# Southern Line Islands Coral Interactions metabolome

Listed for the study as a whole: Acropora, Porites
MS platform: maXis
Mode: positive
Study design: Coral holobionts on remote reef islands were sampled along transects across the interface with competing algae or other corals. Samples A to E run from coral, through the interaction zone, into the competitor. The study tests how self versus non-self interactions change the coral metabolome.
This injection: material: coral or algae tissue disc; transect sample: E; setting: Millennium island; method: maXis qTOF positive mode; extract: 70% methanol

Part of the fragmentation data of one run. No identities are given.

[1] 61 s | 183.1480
mz	Int.
159.9894	45
156.9739	44
125.0185	48
104.9569	45
102.9662	45
101.9429	57
98.9600	49
97.9679	100
88.9520	50
54.0365	41

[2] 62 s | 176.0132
mz	Int.
160.9727	51
158.9704	100
156.9613	44
152.9493	41
138.9536	56
128.9477	55
116.9387	54
106.9894	62
92.9030	52
88.9801	43

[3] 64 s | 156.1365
mz	Int.
146.0578	52
143.8342	15
142.9857	13
135.0687	34
134.9415	51
133.9798	100
120.9376	15
116.9288	37
109.0723	47
106.9604	39

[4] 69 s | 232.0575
mz	Int.
216.9408	100
212.1192	27
198.9308	35
196.9337	44
180.9362	31
160.9394	30
159.9915	27
135.9488	27
129.0513	25
100.9923	28

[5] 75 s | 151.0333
mz	Int.
134.9414	36
117.9316	29
116.9309	100
107.0489	23
92.9048	33

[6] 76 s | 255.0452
mz	Int.
238.9454	50
234.9491	100
216.9399	58
200.9257	43
198.9264	50
170.9582	45
164.9767	43
151.0034	46
145.1044	48
115.0510	44

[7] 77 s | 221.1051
mz	Int.
202.0390	42
188.9670	57
182.9070	49
177.9028	34
160.9121	41
134.9415	100
131.9139	42
119.9177	36
116.9302	91
92.9548	41

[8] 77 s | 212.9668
mz	Int.
159.1195	34
150.9645	37
144.0899	44
139.9605	34
138.9452	43
128.9500	33
128.0520	36
120.9552	48
104.9549	100
88.9538	56

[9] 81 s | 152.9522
mz	Int.
152.9517	41
136.9745	43
134.9439	43
128.0182	100
124.0058	47
119.9700	48
112.0039	48
111.0455	31
110.0098	36
44.9922	30

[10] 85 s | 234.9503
mz	Int.
216.9380	57
198.9268	100
194.9003	34
187.9121	39
177.9025	39
172.9756	34
156.9825	43
143.9427	42
105.9623	42
101.0584	34

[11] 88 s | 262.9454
mz	Int.
244.9302	100
231.9244	37
226.9258	66
219.0271	27
185.0581	26
178.9871	26
174.9232	35
163.1461	28
155.0532	26
152.9292	28

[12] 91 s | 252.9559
mz	Int.
234.9487	89
217.9358	40
198.9274	100
191.9385	79
178.9952	36
167.9218	33
163.0267	32
142.9617	34
133.1004	35
107.0488	34

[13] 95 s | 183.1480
mz	Int.
145.9471	49
144.9558	45
142.9809	54
136.9486	51
126.9657	100
116.9706	40
114.9550	42
113.9612	46
97.9737	54
88.9481	41

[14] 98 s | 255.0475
mz	Int.
235.9574	100
234.9438	75
216.9247	70
201.9315	52
198.9256	71
192.8775	48
138.9592	48
132.0831	48
110.0578	56
105.0711	49

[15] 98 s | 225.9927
mz	Int.
184.9666	35
156.9738	100
148.9494	61
144.9008	42
140.9748	40
138.9630	79
130.9988	42
126.9642	39
120.9499	44
99.9691	37

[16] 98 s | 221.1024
mz	Int.
190.9172	58
150.9449	51
138.9733	60
134.9397	43
126.9687	39
119.0714	38
119.0301	44
116.9288	100
113.9523	49
102.9480	52

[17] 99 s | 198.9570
mz	Int.
174.9693	40
156.9581	42
150.9496	39
138.9601	100
136.9464	37
124.9961	36
122.9706	47
120.9487	72
116.9316	55
112.9896	35

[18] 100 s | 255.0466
mz	Int.
234.9532	100
228.0192	36
224.9073	46
218.9332	51
198.9279	76
195.9159	36
183.9959	40
172.9521	39
155.9171	41
110.1475	38

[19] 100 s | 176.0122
mz	Int.
164.9895	25
158.9688	28
156.9605	100
140.9503	40
138.9514	73
136.9301	35
120.9544	26
120.9363	35
107.9424	27
94.8989	37

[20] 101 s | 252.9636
mz	Int.
235.9518	56
234.9475	100
218.9344	46
216.9336	98
198.9585	49
198.9279	87
177.9053	46
176.8953	51
158.9110	46
157.0474	45

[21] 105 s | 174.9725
mz	Int.
174.9709	61
168.9572	41
159.1196	38
156.9594	92
138.9488	65
130.0144	53
116.9747	100
109.0912	46
106.9317	43
49.0137	39

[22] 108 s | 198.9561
mz	Int.
176.9720	32
174.9715	32
158.9704	44
156.9624	64
140.9625	36
139.9485	29
138.9518	100
131.0442	45
106.9891	77
105.9603	24

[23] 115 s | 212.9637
mz	Int.
174.9883	35
156.9739	100
141.0526	40
140.9628	41
138.9473	41
134.9414	32
133.9330	36
125.9882	34
104.9609	44
104.0433	44

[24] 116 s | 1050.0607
mz	Int.
945.0043	15
943.9951	17
903.0862	25
900.5580	24
837.4904	21
541.4893	14
537.2506	14
129.0519	100
107.0634	14
107.0490	34

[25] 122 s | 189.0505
mz	Int.
186.9340	56
165.0253	55
144.9798	53
134.9469	46
123.9502	46
122.9551	100
121.0645	45
104.9484	46
103.0731	47
102.9822	54

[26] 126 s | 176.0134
mz	Int.
160.9700	44
158.9718	40
156.9602	79
140.9594	42
138.9501	100
134.9415	40
130.0665	46
122.9476	48
120.9551	45
116.9854	55

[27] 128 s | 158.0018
mz	Int.
142.9827	100
137.0235	48
134.9403	48
133.9793	48
119.9243	51
118.9476	49
116.9741	40
115.9667	49
106.9647	47
97.9556	38

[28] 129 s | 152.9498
mz	Int.
136.9350	30
134.9440	38
126.9688	45
119.9177	40
116.9316	100

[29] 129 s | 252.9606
mz	Int.
234.9525	100
218.9265	36
217.9392	38
198.9302	32
186.9343	34
138.9616	33
134.9440	36
132.8872	36
123.0811	32
120.9486	40

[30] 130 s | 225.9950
mz	Int.
184.9692	43
174.9815	34
174.9420	36
169.9398	45
156.9677	39
138.9647	100
134.9462	38
118.9476	42
114.9522	45
78.8816	33

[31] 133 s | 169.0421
mz	Int.
152.9689	39
134.9413	100
116.9321	38
109.0204	10

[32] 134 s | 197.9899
mz	Int.
194.9089	27
176.9696	29
174.9718	57
170.9636	27
156.9641	34
154.9990	26
138.9494	100
134.9401	52
125.0051	33
49.9123	26

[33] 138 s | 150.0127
mz	Int.
134.9435	100
116.9289	38
105.0344	34
79.9404	6

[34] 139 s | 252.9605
mz	Int.
240.9249	21
234.9485	35
216.9411	38
213.8858	30
212.8857	21
206.9112	21
199.9243	21
198.9268	100
193.9376	22
113.9650	28

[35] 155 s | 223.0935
mz	Int.
195.0338	49
184.9656	100
166.9555	93
165.1199	48
138.9614	90
136.9464	50
136.9161	46
134.9447	48
129.0558	58
123.0390	58

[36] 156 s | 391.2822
mz	Int.
350.8908	81
320.8855	52
308.8781	47
306.9120	56
285.8702	57
190.9887	46
150.0268	51
149.0436	49
149.0226	100
115.0106	55

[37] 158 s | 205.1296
mz	Int.
176.9564	57
174.9826	82
170.9610	54
166.9512	39
164.9693	100
147.9813	22
138.9624	53
120.9530	44
107.9384	52
105.0711	60

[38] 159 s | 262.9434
mz	Int.
234.9492	100
216.9367	39
203.8621	38
196.9147	33
184.0096	34
183.9394	38
183.0282	42
143.0263	34
134.0691	34
118.9194	32

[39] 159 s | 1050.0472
mz	Int.
1006.8938	23
955.0471	45
943.9811	33
879.9054	25
838.5453	38
816.0710	32
153.0576	28
131.0513	34
129.0525	100
126.0196	38

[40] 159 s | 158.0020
mz	Int.
139.9490	50
138.9522	60
133.9796	50
124.9695	61
116.9741	68
106.9873	72
106.9613	64
97.9564	100
88.9632	78
88.9482	55

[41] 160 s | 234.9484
mz	Int.
233.1542	58
216.9530	46
198.9285	100
184.9693	56
180.9125	52
174.9868	52
168.9709	48
136.9163	65
135.9538	65
134.9971	60

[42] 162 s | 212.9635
mz	Int.
211.0545	36
174.9685	36
168.9270	50
152.9494	45
138.9641	100
136.9466	52
132.9491	43
124.9718	97
120.9509	50
97.9517	35

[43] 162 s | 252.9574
mz	Int.
234.9471	71
218.9276	36
209.0900	36
198.9245	100
193.9017	43
177.1260	32
154.0516	38
140.0430	34
105.9605	36
105.0671	33

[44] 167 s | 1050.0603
mz	Int.
944.0121	21
875.6934	14
812.8545	18
784.7524	30
751.4817	30
577.1920	4
309.1155	31
130.0572	29
129.0491	100

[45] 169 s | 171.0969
mz	Int.
159.9716	43
152.9516	31
138.9615	61
134.9420	42
118.9670	42
118.9497	52
116.9292	100
92.1257	11
66.9347	43

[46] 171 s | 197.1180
mz	Int.
170.9658	36
168.9627	62
157.9664	41
156.9642	57
155.1078	32
138.9528	100
123.0234	35
122.9462	38
118.9647	32
116.9308	35

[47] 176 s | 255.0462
mz	Int.
235.9500	31
234.9513	100
222.2677	23
216.9236	24
208.8999	23
174.9788	27
166.9511	28
164.9308	21
134.9415	27
115.9602	24

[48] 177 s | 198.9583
mz	Int.
175.9780	32
174.9720	100
158.9764	29
156.9629	74
156.0365	26
152.9467	40
140.9591	49
138.9564	29
134.9446	28
116.9353	29

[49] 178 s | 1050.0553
mz	Int.
954.0194	56
837.0987	21
802.9443	8
265.1858	4
129.0502	100
115.0511	33

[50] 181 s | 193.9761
mz	Int.
176.9243	37
174.9680	45
150.0827	52
139.9555	43
134.9437	36
117.9531	46
116.9273	100
106.0668	38
100.9544	33
91.0532	42

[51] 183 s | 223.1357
mz	Int.
220.8780	60
199.9535	52
164.9741	47
152.9613	43
142.0755	52
134.9422	100
134.9206	51
116.9330	53
114.9528	46
112.1513	34

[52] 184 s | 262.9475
mz	Int.
236.9129	38
230.9043	43
216.9321	70
203.0328	59
199.8774	54
198.9255	100
161.9283	47
146.9104	55
140.9840	38
134.9437	40

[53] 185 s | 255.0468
mz	Int.
236.9461	44
234.9663	37
234.9463	100
222.9415	42
216.9351	73
208.9370	45
198.9131	62
186.9175	40
174.9838	35
154.9319	45

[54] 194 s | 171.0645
mz	Int.
138.9450	48
136.9348	46
134.9419	52
130.0075	100
117.9273	51
116.9266	46
115.9666	46
113.0553	54
110.9553	48
69.0732	46

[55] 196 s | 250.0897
mz	Int.
234.9610	57
218.0419	36
216.9177	31
203.9643	32
198.9269	100
191.9029	34
188.9395	33
187.0239	33
176.9298	36
123.0457	30

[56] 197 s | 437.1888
mz	Int.
437.1840	100
314.3306	49
306.9537	53
294.1771	52
283.8710	59
280.1277	48
250.1085	49
187.1301	49
145.0158	51
142.0211	59

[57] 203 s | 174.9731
mz	Int.
174.9737	54
158.9610	36
156.9601	100
142.9811	34
139.9511	33
138.9540	59
130.0007	28
119.0496	27
118.9020	33
91.0534	43

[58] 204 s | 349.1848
mz	Int.
349.1808	100
288.2169	31
271.1261	31
238.8780	36
217.0850	34
205.1393	35
202.9424	34
188.0324	30
173.0152	30
110.9721	33

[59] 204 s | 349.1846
mz	Int.
338.8973	80
306.3819	84
259.8456	82
240.9339	79
224.8954	84
205.0372	77
182.9956	100
137.0955	73
129.1013	73
127.1189	80

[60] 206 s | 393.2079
mz	Int.
393.2100	100
391.1616	31
369.3622	23
368.8755	26
361.1954	23
343.2525	21
303.0190	19
298.1502	21
136.0767	26
120.0811	39
